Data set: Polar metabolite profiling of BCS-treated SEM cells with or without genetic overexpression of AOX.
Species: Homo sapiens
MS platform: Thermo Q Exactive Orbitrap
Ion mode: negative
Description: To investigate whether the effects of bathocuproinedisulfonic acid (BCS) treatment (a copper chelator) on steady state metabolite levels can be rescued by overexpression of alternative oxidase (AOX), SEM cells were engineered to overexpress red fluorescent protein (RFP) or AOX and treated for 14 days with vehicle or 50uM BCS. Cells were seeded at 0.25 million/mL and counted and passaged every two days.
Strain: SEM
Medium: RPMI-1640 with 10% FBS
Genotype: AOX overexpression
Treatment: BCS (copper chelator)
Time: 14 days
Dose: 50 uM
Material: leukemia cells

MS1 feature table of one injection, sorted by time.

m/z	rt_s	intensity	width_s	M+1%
297.047	447	3.6e5	53	-
453.089	447	8.5e4	18	-
531.116	447	8.1e4	12	-
419.068	447	6.5e4	44	-
179.035	447	5.0e4	9	-
305.032	448	1.4e5	12	7
80.965	448	6.6e5	55	-
138.986	448	5.8e5	6	-
275.013	448	3.1e5	4	11
362.993	448	2.9e5	4	-
229.986	448	2.5e5	4	-
274.000	448	2.4e5	4	-
426.937	448	1.9e5	3	-
586.992	448	1.5e5	3	-
276.987	448	1.4e5	3	-
260.993	448	1.3e5	4	-
228.012	448	1.1e5	3	-
275.979	448	1.1e5	6	-
273.976	448	8.6e4	6	-
168.984	448	8.4e4	53	-
625.951	448	8.3e4	5	-
155.071	448	8.3e4	56	-
303.975	448	8.2e4	5	-
330.047	448	7.7e4	5	-
375.074	448	6.8e4	12	-
211.134	448	6.0e4	6	-
398.058	448	5.6e4	26	-
261.980	448	5.0e4	5	-
406.044	450	2.3e5	24	-
189.091	450	1.5e5	12	-
487.094	450	7.8e4	17	-
106.023	450	5.2e4	18	-
219.968	450	5.2e4	24	-
206.031	451	9.6e5	29	8
71.014	451	2.7e5	32	-
127.076	451	1.0e5	73	-
291.008	451	7.0e4	24	-
424.054	451	7.0e4	17	-
155.108	451	7.0e4	50	-
81.046	451	5.9e4	44	-
149.046	453	1.1e5	21	-
108.004	453	9.9e4	52	-
212.076	453	8.1e4	17	-
191.011	453	5.6e4	8	-
111.045	453	5.5e4	27	-
112.988	454	5.7e5	9	-
197.977	454	1.2e5	17	-
260.992	454	1.0e5	6	-
127.040	454	7.2e4	52	-
425.057	454	7.0e4	12	-
183.012	454	5.6e4	44	-
234.034	454	5.4e4	11	-
198.060	454	5.3e4	32	-
785.157	454	5.1e4	6	-
573.117	455	5.5e4	8	-
381.031	456	2.2e5	44	-
408.059	456	1.9e5	53	-
321.046	456	1.2e5	39	8
423.038	456	8.5e4	21	-
133.087	456	6.2e4	50	-
225.150	456	5.3e4	11	-
236.005	456	5.1e4	14	-
313.004	457	5.2e4	32	-
784.155	457	1.8e5	9	-
162.041	457	1.7e5	36	-
166.040	457	8.9e4	50	-
427.054	457	8.7e4	32	-
204.088	457	8.6e4	15	-
405.048	457	7.8e4	20	-
170.993	457	6.7e4	20	-
194.991	457	5.1e4	26	-
102.056	457	5.1e4	41	-
390.982	459	9.8e4	35	11
122.033	459	5.8e4	18	-
112.988	460	5.4e5	9	-
93.034	460	1.9e5	55	-
235.170	460	1.2e5	48	22
93.001	460	8.3e4	50	-
113.061	460	7.9e4	49	-
93.019	460	7.7e4	52	-
100.986	460	7.4e4	45	-
198.954	460	5.4e4	14	-
189.077	460	4.9e4	20	-
365.036	462	1.8e5	38	-
261.149	462	9.0e4	53	-
143.108	462	9.6e5	6	-
87.009	462	9.4e5	48	-
193.072	462	1.1e5	12	-
371.066	462	1.1e5	56	34
168.009	462	1.1e5	24	-
198.986	462	9.6e4	55	-
161.046	462	7.9e4	38	-
141.019	462	7.8e4	42	-
172.142	462	5.4e4	31	-
227.129	462	5.2e4	12	-
227.165	462	4.8e4	5	-
401.057	463	3.4e5	51	14
197.996	463	1.1e5	41	-
197.994	463	1.0e5	38	-
364.053	463	8.7e4	35	-
129.030	463	8.3e4	65	-
200.986	463	8.0e4	42	-
426.070	463	7.9e4	14	-
505.064	463	5.1e4	18	-
109.041	463	4.9e4	33	-
347.026	465	4.0e5	35	14
323.062	465	2.5e5	23	12
143.108	465	9.8e5	9	-
259.046	465	1.5e5	41	-
197.978	465	1.1e5	23	-
113.024	465	9.8e4	54	-
152.981	465	9.5e4	45	-
103.040	465	7.3e4	56	-
172.025	465	5.3e4	27	-
382.063	466	8.1e4	21	-
379.015	466	4.9e4	30	-
229.986	467	2.3e5	3	-
145.051	467	1.7e5	139	-
274.000	467	1.7e5	5	-
249.150	467	1.3e5	52	-
350.975	467	1.2e5	3	-
80.917	467	9.1e4	6	-
341.833	467	6.8e4	7	-
321.001	467	6.5e4	5	-
99.045	467	6.3e4	47	-
153.991	467	6.1e4	6	-
245.043	467	5.4e4	9	-
201.040	468	1.2e5	26	-
163.113	468	7.0e4	38	-
191.039	468	7.0e4	43	-
116.080	468	5.8e4	48	-
336.327	468	5.5e4	46	-
176.028	468	5.0e4	17	-
197.913	468	4.9e4	41	-
159.030	468	4.8e4	9	-
270.946	470	9.5e5	11	6
365.993	470	5.8e5	26	-
379.069	470	1.4e5	17	-
179.056	470	1.2e5	20	-
92.022	470	1.0e5	50	-
88.988	470	8.9e4	48	-
141.092	470	8.9e4	51	-
96.009	470	7.7e4	27	-
86.025	470	7.6e4	44	-
397.080	470	7.0e4	12	-
387.018	470	6.5e4	6	-
142.015	470	6.3e4	9	-
125.061	470	5.4e4	14	-
252.935	470	4.9e4	9	-
125.024	470	4.8e4	12	-
364.991	471	7.8e5	3	-
426.937	471	2.8e5	3	-
260.992	471	2.7e5	5	-
229.986	471	1.7e5	3	-
350.976	471	1.7e5	3	-
362.993	471	1.6e5	3	-
586.992	471	1.6e5	6	-
276.987	471	1.3e5	6	-
275.979	471	1.0e5	8	-
584.977	471	1.0e5	6	-
274.000	471	1.0e5	3	22
608.975	471	5.0e4	9	-
205.160	471	1.2e5	56	-
78.919	471	1.2e5	14	-
578.931	471	1.1e5	9	30
199.134	471	9.2e4	50	-
112.999	471	5.8e4	35	-
331.048	471	5.6e4	21	-
228.205	471	5.2e4	6	-
169.123	471	5.2e4	27	-
167.038	471	4.9e4	11	-
130.015	473	6.5e5	29	-
200.174	473	8.5e4	94	-
297.883	473	6.7e4	18	-
122.033	473	6.0e4	14	-
350.078	473	4.8e4	12	-
112.988	474	5.2e5	8	-
295.885	474	9.0e4	13	-
298.047	474	7.2e4	55	-
247.994	474	5.0e4	7	-
123.902	474	4.9e4	12	-
74.991	476	1.6e5	53	-
159.103	476	7.6e4	85	-
241.145	476	6.0e4	55	-
173.118	476	5.6e4	14	-
111.045	476	5.2e4	24	-
351.074	477	1.5e5	12	17
364.041	477	2.1e5	18	-
111.020	477	1.7e5	12	-
96.977	477	1.0e5	52	-
112.988	479	5.3e5	5	-
163.017	479	1.0e5	6	-
197.978	479	8.2e4	18	-
197.996	479	7.3e4	9	-
221.082	479	5.7e4	18	-
215.033	479	4.8e4	9	-
396.961	480	8.7e5	3	-
257.981	480	8.5e5	3	15
287.052	480	5.4e5	10	13
380.065	480	2.1e5	15	-
